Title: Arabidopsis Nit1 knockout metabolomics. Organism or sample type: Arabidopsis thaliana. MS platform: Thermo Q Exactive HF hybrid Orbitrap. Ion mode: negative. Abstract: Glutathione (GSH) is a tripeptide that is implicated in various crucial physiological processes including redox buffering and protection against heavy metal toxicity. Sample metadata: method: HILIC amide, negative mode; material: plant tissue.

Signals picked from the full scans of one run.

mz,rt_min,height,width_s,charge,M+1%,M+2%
245.0302,7.97,5.3e5,5,-,-,-
277.0543,7.97,4.1e5,6,-,-,-
227.9969,7.97,4.1e5,2,-,-,-
345.1037,7.97,3.6e5,4,-,-,-
221.0663,7.97,3.6e5,2,-,-,-
158.0450,7.97,3.1e5,4,-,-,-
85.0281,7.97,2.8e5,3,-,-,-
249.0616,7.97,2.8e5,4,-,-,-
374.0939,7.97,2.8e5,4,-,-,-
103.0024,7.97,2.6e5,4,-,-,-
131.1585,7.97,2.5e5,2,-,-,-
88.0391,7.98,4.1e6,3,1,2,-
287.0522,7.98,2.6e6,3,1,9,-
215.1146,7.98,3.7e5,3,-,-,-
254.0153,7.98,3.1e5,4,-,-,-
359.1199,7.98,2.9e5,3,-,-,-
417.0791,7.98,1.5e6,3,1,18,-
366.0678,7.98,6.6e5,2,-,-,-
239.0592,7.98,6.0e5,5,-,-,-
303.0722,7.99,3.1e6,2,1,12,-
128.0342,7.99,2.1e6,3,-,-,-
101.0232,7.99,8.9e5,7,-,-,-
159.0290,7.99,2.8e5,4,-,-,-
307.0409,7.99,2.7e5,4,-,-,-
215.0229,7.99,2.5e5,2,-,-,-
160.0606,8.00,5.7e5,3,-,-,-
131.0452,8.01,4.7e5,2,-,-,-
174.0511,8.01,3.5e5,2,-,-,-
91.0025,8.04,1.7e6,3,1,3,-
146.0812,8.04,1.0e6,2,1,6,-
101.0232,8.04,8.1e5,3,-,-,-
283.1036,8.05,2.6e6,3,1,11,-
346.0992,8.05,2.5e6,2,1,12,3
493.1779,8.05,1.1e6,2,1,21,-
159.0766,8.05,7.5e5,3,-,-,-
341.0912,8.05,6.6e5,2,-,-,-
348.0872,8.05,5.0e5,2,1,6,-
251.0772,8.05,4.9e5,2,1,13,-
449.1514,8.05,4.0e5,7,-,-,-
319.0801,8.05,2.6e5,2,-,-,-
